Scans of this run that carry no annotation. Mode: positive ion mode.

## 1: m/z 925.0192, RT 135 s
922.0096		100.00
923.0116		39.48
789.9903		7.10
677.9634		4.06
925.0327		2.18

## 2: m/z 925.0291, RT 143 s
922.0081		100.00
923.0096		50.39
789.9897		4.54
677.9822		4.34

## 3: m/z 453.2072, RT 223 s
451.2132		100.00
393.2097		37.33
394.2114		13.81
453.2115		10.57
395.2187		4.05

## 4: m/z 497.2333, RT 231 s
495.2393		100.00
437.2334		24.58
497.2363		17.43
438.2383		5.14
439.2371		2.93

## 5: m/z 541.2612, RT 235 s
541.2603		100.00
540.2627		2.81

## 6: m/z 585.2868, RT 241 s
585.2863		100.00
583.2844		2.15

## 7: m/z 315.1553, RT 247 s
233.0688		100.00
315.1554		98.24
293.1430		72.12
207.0544		57.96
189.0436		49.93
161.0640		48.90
174.0713		45.78
277.0935		44.75
145.0173		41.02
163.0288		39.60
196.0854		34.69
251.0792		32.10
139.0508		25.93
218.0962		24.08
100.9935		22.85
240.1093		21.09
152.0600		20.95
183.0767		19.86
259.0804		19.04
271.1290		15.84
234.0727		13.61
262.1205		13.46
249.1142		13.06
227.1037		12.79
284.1294		11.77
252.0854		11.16
187.0232		9.80
181.0411		9.73
278.0926		9.59
208.0573		9.25
133.0841		8.57
177.1101		8.30
205.0912		7.82
190.0484		7.42

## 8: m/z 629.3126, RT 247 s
629.3134		100.00
627.3099		7.24

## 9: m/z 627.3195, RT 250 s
627.3179		100.00
569.3113		9.29

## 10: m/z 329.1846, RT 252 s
177.1113		100.00
133.0869		88.28
173.0744		36.99
305.1414		34.84
144.0730		31.03
147.0521		27.44

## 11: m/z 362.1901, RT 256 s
362.1895		100.00
359.6813		11.79
360.1839		9.38
133.0862		5.33
337.6685		5.09
177.1108		4.52
338.1743		4.46
145.0154		3.84
278.0946		3.61
233.0662		3.56
144.0749		2.93
337.1610		2.86
196.0817		2.67
207.0543		2.67
161.0642		2.53
321.1216		2.46
237.0534		2.44
251.0761		2.44
205.0903		2.40
277.0924		2.38
208.0585		2.35
259.0812		2.33
217.1067		2.29
111.0442		2.27
305.1638		2.10
234.0724		2.06
303.1445		2.06
120.0443		2.02

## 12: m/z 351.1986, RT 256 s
133.0858		100.00
177.1106		82.18
347.1667		30.76
144.0741		27.29
217.0919		27.29
261.1201		24.11
166.0855		21.40
287.1422		18.08
331.1652		17.47
332.1817		16.72
349.1841		12.92

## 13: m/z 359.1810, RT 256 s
359.1815		100.00
233.0682		44.07
189.0417		25.15
337.1681		21.68
277.0945		19.09
240.1103		15.59
218.0981		14.56
161.0645		14.53
251.0789		14.14
196.0851		13.79
207.0532		13.44
145.0170		13.12
163.0277		12.15
174.0712		11.59
133.0865		10.75
315.1570		9.36
177.1100		9.00
321.1225		7.64
337.6718		7.59
139.0542		6.93
100.9948		6.05
293.1414		6.02
152.0591		5.81
249.1147		5.64
262.1227		5.59
227.1026		4.98
183.0766		4.97
215.0578		4.51
271.1325		4.42
234.0714		4.34
259.0840		4.34
111.0447		3.94
205.0909		3.92
284.1371		3.56
144.0775		3.55
347.1352		3.47

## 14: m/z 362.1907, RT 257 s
362.1884		100.00
359.6805		17.14
177.1140		8.38
189.0413		6.90
145.0145		5.57
360.1831		5.55
126.0403		5.12
233.0670		4.74
337.6698		4.67
133.0866		4.49
208.0573		4.32
144.0793		4.29
277.0942		4.24
207.0490		4.17
163.0268		3.64
245.0663		3.36
100.9915		3.11
360.6882		3.01
221.1432		2.78
278.1049		2.76
183.0817		2.58
161.0632		2.56
237.0612		2.51

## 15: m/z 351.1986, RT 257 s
177.1107		100.00
133.0859		69.38
349.1752		53.96
331.1712		42.41
134.0889		39.60
166.0835		35.67
188.0966		33.98
303.1398		33.42
305.1478		33.15
221.1375		32.03
178.1137		30.91
122.0586		30.35
347.1661		29.49
217.0929		28.93

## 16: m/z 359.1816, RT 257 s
359.1808		100.00
189.0433		45.68
233.0684		45.26
277.0955		43.68
218.0958		23.47
321.1186		23.10
251.0782		22.58
337.1674		21.46
337.6676		19.45
207.0520		18.98
196.0847		18.37
161.0634		16.32
133.0862		15.61
163.0255		14.69
174.0716		13.42
205.0922		10.75
240.1097		10.47
177.1111		10.24
315.1512		10.00
183.0777		9.35
259.0867		8.70
145.0164		8.65
262.1244		8.60
144.0752		8.14
202.1071		7.67
227.1038		7.43
139.0526		7.34
303.1093		7.10
249.1164		6.92
100.9928		6.64
159.0646		6.64
216.1223		6.31
284.1357		6.22
278.0992		5.84
331.1728		5.75

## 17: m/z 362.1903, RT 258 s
362.1884		100.00
360.1821		20.03
133.0841		14.65
359.6796		14.43
189.0407		8.81
337.6699		8.24
177.1123		8.07
218.0975		6.52

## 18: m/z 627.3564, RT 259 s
627.3563		100.00
625.3028		0.74
177.1144		0.54

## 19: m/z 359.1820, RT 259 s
359.1797		100.00
218.0979		29.37
233.0698		29.27
196.0822		28.76
277.0945		28.15
337.1689		26.95
202.1072		26.17
189.0416		26.00
207.0532		23.74
216.1210		20.29
174.0695		17.70
161.0655		15.62
197.0859		15.03
251.0840		14.60
163.0236		14.42
133.0862		12.35
183.0755		12.09
144.0734		11.83
256.1833		11.49
99.0459		11.40
139.0537		11.14
145.0148		10.97
100.9894		10.62
240.1084		10.45
321.1205		10.45
287.1379		10.28
145.0466		10.19
130.0502		9.58
259.0816		9.58
337.6649		9.50
347.1429		9.33
315.1530		9.16

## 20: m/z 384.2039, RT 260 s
384.2035		100.00
381.6977		6.64
382.1985		3.56
133.0868		3.15
177.1115		3.05
189.0444		2.97
233.0688		2.31
145.0174		1.58
163.0301		1.44
251.0813		1.33
281.0831		1.32
144.0783		1.26
321.1206		1.24
277.0905		1.18
361.1797		1.17
359.6807		1.13
261.1280		1.06
382.7020		1.04
359.1827		1.01
131.0723		0.96
171.0611		0.95
337.1560		0.95
375.1968		0.92
337.6629		0.87
360.6814		0.87
193.0363		0.81
278.0981		0.81
255.0728		0.79

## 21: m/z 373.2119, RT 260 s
177.1122		100.00
133.0855		87.74
144.0760		34.38
221.1368		27.98
303.1417		19.36
261.1288		18.90
331.1700		16.08
243.1180		14.10
287.1424		13.42
134.0898		13.04
173.0765		12.65
166.0872		9.91
131.0690		9.75
217.0972		9.53
135.0913		9.00
102.0680		8.84
262.1246		8.15
347.1693		8.15
146.0900		7.70

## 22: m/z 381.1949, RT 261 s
381.1947		100.00
233.0681		33.74
189.0433		24.62
133.0861		21.12
240.1109		17.97
177.1121		17.19
359.1802		15.75
277.0927		15.62
196.0833		14.56
218.0976		12.77
251.0788		11.14
207.0531		10.66
337.1664		9.31
174.0715		9.28
321.1210		9.16
145.0167		8.63
161.0641		6.58
365.1469		6.40
262.1239		6.32
359.6822		5.52
163.0269		5.40
259.0807		5.29
100.9919		5.26
144.0767		4.67
293.1366		4.50
303.1096		4.34
221.1355		4.22
278.0967		4.07
205.0893		3.89
139.0536		3.75
152.0583		3.68
284.1363		3.47
183.0773		3.44
249.1156		3.06

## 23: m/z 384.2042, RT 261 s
384.2028		100.00
382.1975		3.72
233.0648		3.59
381.6974		3.44
277.0911		2.95
133.0870		2.65
189.0453		2.61
207.0521		2.58
145.0186		1.87
177.1107		1.85
234.0698		1.75
174.0737		1.63
382.6926		1.60
287.1460		1.48
166.0879		1.47
199.0937		1.43
321.1180		1.38
278.0932		1.34
178.1103		1.33
304.1133		1.32
359.6886		1.31
360.1748		1.28
237.0623		1.25
134.0917		1.20
381.1942		1.14
303.1415		1.13
240.1135		1.12
144.0790		1.07
163.0279		1.07
196.0877		1.06
331.1758		1.01

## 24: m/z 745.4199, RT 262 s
745.4179		100.00
745.6870		0.53

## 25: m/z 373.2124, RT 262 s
133.0861		100.00
177.1121		89.21
144.0760		51.71
331.1731		36.08
166.0853		29.83
134.0911		25.32
188.0951		24.22
217.1032		22.34
221.1377		21.88
287.1476		21.72
199.0898		18.59
102.0683		18.29
305.1429		18.13
122.0536		17.81
113.0614		17.65
178.1105		16.41
261.1222		15.31

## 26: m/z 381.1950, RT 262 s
381.1928		100.00
233.0686		38.04
189.0430		31.76
251.0781		27.37
277.0945		25.63
359.1802		21.69
196.0855		21.66
133.0866		18.51
218.0967		15.31
177.1106		15.06
365.1501		13.93
207.0534		12.98
152.0593		12.23
174.0720		11.91
161.0662		10.89
144.0780		10.17
252.0834		9.19
303.1056		8.87
359.6780		8.84
145.0165		8.60
321.1197		8.44
315.1553		8.04
240.1082		7.53
205.0914		7.30
183.0806		6.47
262.1235		6.19
221.1384		6.12
234.0664		6.00
163.0279		5.84
337.1613		5.72
259.0860		5.09
337.6649		4.93

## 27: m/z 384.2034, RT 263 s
384.2023		100.00
233.0659		7.55
382.1983		6.67
381.6951		6.40
133.0858		6.01
177.1123		4.74
234.0706		4.12
359.6799		4.09
277.0938		3.82
347.1649		3.05

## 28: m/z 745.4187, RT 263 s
745.4190		100.00

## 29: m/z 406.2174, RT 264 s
406.2165		100.00
403.7080		4.36
404.2066		2.42
277.0945		2.10
403.2087		1.90
133.0865		1.88
189.0415		1.76
177.1114		1.68
144.0781		1.63
404.7108		1.39
262.1220		1.35
233.0697		1.34
218.0964		1.14
163.0247		1.10
178.1177		1.10
207.0526		1.10
381.2001		1.05
382.2018		0.97
381.6945		0.93
237.0605		0.92
199.0912		0.80
130.0420		0.78
375.2039		0.76
190.0434		0.74
243.1223		0.72
321.1182		0.71

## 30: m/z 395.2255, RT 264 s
133.0868		100.00
177.1112		96.04
144.0760		40.45
102.0659		22.23
217.1008		20.07
221.1384		18.43
166.0868		18.14
261.1320		17.77
178.1181		17.40
131.0664		15.91
305.1543		13.98
199.0898		13.38
391.1888		12.12
303.1449		11.52
287.1425		11.30
89.0621		11.00
331.1706		9.89
375.1986		9.37
243.1195		9.14
146.0949		8.77
191.0784		8.70
175.0975		8.48
134.0877		8.11
376.2054		7.21

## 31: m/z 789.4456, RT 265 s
789.4453		100.00
789.8726		0.64
789.3160		0.55

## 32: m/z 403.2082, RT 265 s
403.2071		100.00
233.0704		25.71
133.0855		24.57
177.1124		23.82
189.0418		21.48
277.0949		19.42
381.1935		18.12
218.0968		15.48
144.0763		11.66
196.0849		11.41
240.1083		11.07
251.0786		10.76
262.1223		9.81
161.0646		8.85
321.1207		7.68
207.0512		6.91
174.0725		6.41
145.0170		6.04
306.1480		5.61
381.6936		5.48
183.0755		5.39
365.1495		5.39
221.1361		5.04
359.1811		4.57
259.0843		4.50
347.1726		4.33
227.1017		4.20
347.1351		4.09
249.1148		4.02
102.0679		3.83
134.0883		3.81
303.1122		3.57

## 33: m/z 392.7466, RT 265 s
133.0867		100.00
177.1104		59.18
102.0694		22.90
144.0782		22.50
221.1368		21.19
287.1444		19.24
149.0253		15.41
134.0901		15.08
391.1906		14.92
124.0817		12.55
331.1685		10.43
227.0510		9.45
135.1023		8.64

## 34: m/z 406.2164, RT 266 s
406.2154		100.00
133.0860		4.43
144.0773		2.18
403.7059		2.15
145.0173		2.01
177.1109		1.89
403.1998		1.73
134.0896		1.69
233.0676		1.66
189.0401		1.65
207.0501		1.65
196.0859		1.57
404.2133		1.49
234.0753		1.26
404.7091		1.26
331.1781		1.20
287.1505		1.10
321.1161		1.10

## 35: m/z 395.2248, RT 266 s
177.1105		100.00
133.0859		75.24
144.0765		48.73
375.1943		36.43
221.1387		27.95
391.1937		25.24
102.0677		20.13
175.0959		18.53
134.0909		18.37
393.1732		17.74
287.1452		17.57
227.0552		17.25
131.0684		16.77
366.1936		15.98

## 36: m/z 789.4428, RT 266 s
789.4434		100.00
175.0967		1.21

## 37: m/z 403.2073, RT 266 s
403.2072		100.00
233.0665		43.16
133.0872		32.52
251.0814		28.86
381.1934		24.76
218.0976		23.39
177.1115		21.26
240.1092		16.17
196.0863		15.92
277.0962		15.61
207.0518		15.49
189.0429		13.99
174.0710		13.81
381.6938		13.50
262.1223		12.25
359.1819		11.38
303.1068		10.57
321.1200		9.77
295.1068		9.39
366.1389		9.33
152.0590		9.27
145.0160		9.08
163.0304		9.01
144.0732		8.77
221.1389		8.64
365.1483		7.90
259.0829		7.46
166.0913		7.03

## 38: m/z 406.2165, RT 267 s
406.2162		100.00
133.0870		23.38
404.2137		7.54
383.1988		6.92
177.1116		6.16
233.0678		5.39
124.0829		5.06
144.0768		4.95
161.0641		4.73
207.0506		4.08
321.1194		3.79

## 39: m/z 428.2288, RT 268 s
428.2292		100.00
133.0859		3.64
425.7236		3.59
426.2236		3.00
177.1114		2.37
425.2210		2.15
144.0768		1.64
166.0898		1.27
221.1371		1.19
233.0664		1.02
426.7089		0.95
189.0407		0.93
134.0905		0.88
178.1119		0.86
403.7112		0.74
277.0953		0.68
251.0761		0.55
111.0427		0.54

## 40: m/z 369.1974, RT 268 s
369.1960		100.00
366.6918		39.92

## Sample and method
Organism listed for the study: Homo sapiens
Mass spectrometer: maXis
Health: no asthma
Material: child mattress dust
Dataset: Mattress Dust
MassIVE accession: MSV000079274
